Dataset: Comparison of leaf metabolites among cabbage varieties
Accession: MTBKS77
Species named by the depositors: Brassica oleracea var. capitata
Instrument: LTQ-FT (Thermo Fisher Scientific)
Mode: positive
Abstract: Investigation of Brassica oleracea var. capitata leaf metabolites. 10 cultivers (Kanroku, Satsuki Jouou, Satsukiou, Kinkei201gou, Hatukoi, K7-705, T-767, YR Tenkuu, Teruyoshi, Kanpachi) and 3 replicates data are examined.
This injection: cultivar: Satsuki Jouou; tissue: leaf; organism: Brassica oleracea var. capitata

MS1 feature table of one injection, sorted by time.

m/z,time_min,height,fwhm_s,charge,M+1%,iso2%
792.199,40.54,1.4e4,15,-,-,-
846.396,40.54,1.3e4,8,-,-,-
432.217,40.54,8.3e3,17,-,-,-
540.622,40.54,7.6e3,41,-,-,-
415.207,40.56,4.5e4,15,-,-,-
532.348,40.56,3.4e4,12,-,-,-
415.200,40.56,3.2e4,13,-,-,-
532.271,40.56,1.3e4,13,1,56,-
249.206,40.56,1.3e4,21,-,-,-
712.492,40.56,1.0e4,23,-,-,-
835.518,40.56,9.8e3,8,-,-,-
515.321,40.59,2.1e4,10,-,-,-
932.629,40.59,9.4e3,17,-,-,-
223.554,40.59,9.1e3,14,-,-,-
791.204,40.59,7.4e3,8,-,-,-
470.357,40.62,3.1e4,37,-,-,-
497.310,40.62,1.4e4,7,-,-,-
725.440,40.62,9.9e3,13,-,-,-
609.302,40.65,2.9e4,1472,-,-,-
1124.603,40.65,2.0e4,48,-,-,-
810.938,40.65,1.3e4,47,-,-,-
345.282,40.68,1.1e4,82,-,-,-
779.504,40.68,7.0e3,15,-,-,-
235.165,40.68,6.8e3,25,-,-,-
1495.744,40.71,1.9e4,87,-,-,-
565.349,40.71,1.0e4,20,-,-,-
1101.767,40.71,8.8e3,41,-,-,-
379.046,40.71,8.0e3,32,-,-,-
612.208,40.74,1.4e4,54,-,-,-
223.560,40.74,1.2e4,24,-,-,-
391.284,40.74,1.1e4,93,-,-,-
640.286,40.74,1.0e4,52,-,-,-
1120.655,40.74,8.2e3,13,-,-,-
341.250,40.77,1.1e4,22,-,-,-
599.409,40.80,3.3e4,13,-,-,-
249.206,40.80,1.5e4,17,-,-,-
833.471,40.80,7.4e3,20,-,-,-
610.274,40.83,2.1e4,27,-,-,-
469.348,40.83,1.2e4,17,-,-,-
597.487,40.86,1.4e4,94,-,-,-
758.569,40.86,1.3e4,26,-,-,-
376.021,40.86,7.9e3,19,-,-,-
253.086,40.89,2.8e4,45,-,-,-
382.029,40.89,2.7e4,39,-,-,-
727.328,40.89,1.1e4,7,-,-,-
609.291,40.92,4.1e4,17,-,-,-
236.182,40.92,2.8e4,31,-,-,-
249.206,40.92,1.6e4,17,-,-,-
641.270,40.92,1.5e4,30,-,-,-
767.485,40.92,8.2e3,19,-,-,-
266.232,40.96,3.9e4,48,-,-,-
709.446,40.96,9.5e3,17,-,-,-
819.414,40.96,7.9e3,15,-,-,-
308.000,40.99,2.4e4,17,-,-,-
579.366,41.02,2.1e4,61,-,-,-
339.345,41.02,1.2e4,11,-,-,-
383.367,41.05,1.7e4,33,-,-,-
327.271,41.05,1.7e4,11,-,-,-
672.467,41.05,8.8e3,17,-,-,-
725.437,41.05,7.2e3,11,-,-,-
236.182,41.08,2.3e4,9,-,-,-
377.046,41.08,1.4e4,28,-,-,-
666.507,41.08,1.1e4,63,-,-,-
835.517,41.08,9.6e3,35,-,-,-
810.954,41.08,8.1e3,17,-,-,-
540.604,41.11,1.2e4,28,-,-,-
725.476,41.11,1.1e4,37,-,-,-
833.501,41.11,8.0e3,26,-,-,-
1104.706,41.14,1.2e4,42,-,-,-
612.288,41.14,1.1e4,20,-,-,-
454.291,41.17,3.6e4,6,-,-,-
1124.722,41.17,1.1e4,28,-,-,-
726.345,41.17,1.1e4,15,-,-,-
540.622,41.17,8.8e3,70,-,-,-
717.470,41.17,8.5e3,13,-,-,-
709.497,41.17,6.8e3,11,-,-,-
532.347,41.21,1.8e4,9,-,-,-
810.938,41.27,1.3e4,33,-,-,-
540.928,41.27,7.1e3,38,-,-,-
338.346,41.27,6.8e3,44,-,-,-
382.029,41.30,3.0e4,13,-,-,-
253.086,41.30,2.6e4,22,-,-,-
591.498,41.30,1.0e4,20,-,-,-
710.484,41.32,2.8e4,138,-,-,-
376.021,41.32,1.2e4,16,-,-,-
580.368,41.32,8.5e3,15,-,-,-
1101.767,41.32,8.3e3,24,-,-,-
611.278,41.32,7.7e3,13,-,-,-
339.345,41.35,1.8e4,37,-,-,-
693.449,41.38,3.4e4,371,-,-,-
470.357,41.38,3.0e4,164,-,-,-
249.206,41.38,1.7e4,26,-,-,-
850.544,41.38,1.6e4,59,-,-,-
1123.750,41.38,1.5e4,72,-,-,-
726.377,41.38,1.4e4,27,-,-,-
493.117,41.38,1.3e4,43,-,-,-
724.458,41.38,1.1e4,59,-,-,-
725.438,41.38,9.0e3,38,-,-,-
1125.604,41.38,7.2e3,35,-,-,-
308.000,41.42,2.5e4,18,-,-,-
